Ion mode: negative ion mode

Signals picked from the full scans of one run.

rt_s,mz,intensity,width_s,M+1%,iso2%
73,458.967,1.3e1,8,-,-
74,338.066,2.4e1,6,-,-
74,173.012,2.2e1,6,-,-
74,402.961,2.1e1,6,-,-
74,781.213,1.7e1,4,-,-
74,435.960,1.6e1,6,-,-
74,177.035,1.2e1,6,-,-
74,288.076,2.3e1,3,-,-
74,112.990,2.2e1,17,-,-
74,400.956,1.5e1,4,-,-
74,389.015,8.1e0,3,-,-
75,116.930,1.2e1,5,-,-
75,179.050,2.1e1,5,-,-
75,441.996,2.0e1,5,-,-
75,152.905,1.6e1,3,-,-
75,144.929,8.7e0,4,-,-
77,452.046,3.2e1,5,-,-
77,145.066,2.4e1,4,-,-
77,666.071,1.4e1,4,-,-
77,341.117,4.8e1,6,-,-
77,152.898,1.4e1,3,-,-
77,359.365,1.2e1,5,-,-
78,119.037,1.2e1,3,-,-
78,357.082,1.1e1,4,-,-
79,424.026,5.0e1,3,-,-
79,1002.213,4.8e1,2,40,-
79,297.124,3.7e1,2,-,-
79,503.160,3.7e1,4,-,-
79,179.054,1.7e1,4,-,-
80,346.050,2.5e1,4,-,-
80,493.956,5.9e1,4,-,-
80,789.005,9.1e0,4,-,-
81,816.970,1.2e1,4,-,-
81,787.007,9.0e0,5,-,-
81,863.142,5.1e0,4,-,-
82,721.020,2.0e1,3,-,-
82,195.040,1.7e1,3,-,-
82,890.950,1.2e1,4,-,-
82,513.922,9.1e0,6,-,-
82,436.043,3.5e1,5,-,-
